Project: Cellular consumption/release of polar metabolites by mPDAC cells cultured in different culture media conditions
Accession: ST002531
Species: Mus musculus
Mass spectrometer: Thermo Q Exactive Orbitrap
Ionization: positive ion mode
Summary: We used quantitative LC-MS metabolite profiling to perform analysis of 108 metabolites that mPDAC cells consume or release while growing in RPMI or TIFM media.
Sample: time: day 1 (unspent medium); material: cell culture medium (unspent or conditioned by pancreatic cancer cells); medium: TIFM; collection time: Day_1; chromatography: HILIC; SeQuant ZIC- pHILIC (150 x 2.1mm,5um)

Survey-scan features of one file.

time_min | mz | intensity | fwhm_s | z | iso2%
7.47 | 316.191 | 9.0e4 | 22 | - | -
7.47 | 326.197 | 5.5e4 | 18 | - | -
7.47 | 179.127 | 5.5e4 | 16 | - | -
7.47 | 260.137 | 5.2e4 | 10 | - | -
7.47 | 144.066 | 4.7e4 | 16 | - | -
7.47 | 103.956 | 4.6e4 | 17 | - | -
7.47 | 79.990 | 4.1e4 | 12 | - | -
7.49 | 302.276 | 8.5e4 | 18 | - | -
7.49 | 180.077 | 6.8e4 | 6 | - | -
7.49 | 144.928 | 5.9e4 | 24 | - | -
7.49 | 191.105 | 4.1e4 | 11 | - | -
7.51 | 184.072 | 6.3e5 | 12 | 1 | -
7.51 | 104.067 | 9.0e4 | 13 | - | -
7.51 | 159.499 | 8.2e4 | 7 | - | -
7.51 | 199.170 | 6.3e4 | 18 | - | -
7.51 | 106.075 | 5.9e4 | 10 | - | -
7.51 | 298.177 | 4.7e4 | 6 | - | -
7.51 | 512.505 | 3.9e4 | 7 | - | -
7.53 | 162.078 | 1.1e5 | 8 | - | -
7.53 | 119.084 | 6.1e4 | 11 | - | -
7.53 | 648.463 | 4.4e4 | 20 | - | -
7.53 | 157.061 | 4.1e4 | 14 | - | -
7.55 | 170.129 | 9.0e4 | 30 | - | -
7.55 | 192.160 | 6.0e4 | 17 | - | -
7.55 | 192.112 | 4.8e4 | 14 | - | -
7.55 | 280.265 | 4.2e4 | 6 | - | -
7.57 | 104.075 | 1.2e5 | 35 | - | -
7.57 | 181.100 | 6.3e4 | 10 | - | -
7.57 | 90.055 | 6.1e4 | 14 | - | -
7.57 | 586.861 | 5.0e4 | 6 | - | -
7.57 | 184.134 | 4.4e4 | 20 | - | -
7.57 | 247.167 | 3.8e4 | 16 | - | -
7.59 | 243.081 | 2.5e5 | 12 | - | -
7.59 | 138.050 | 1.1e5 | 30 | - | -
7.59 | 182.132 | 8.6e4 | 8 | - | -
7.59 | 286.153 | 6.7e4 | 11 | - | -
7.59 | 234.919 | 5.5e4 | 24 | - | -
7.59 | 266.167 | 5.2e4 | 7 | - | -
7.59 | 106.046 | 4.6e4 | 12 | - | -
7.59 | 329.139 | 3.9e4 | 6 | - | -
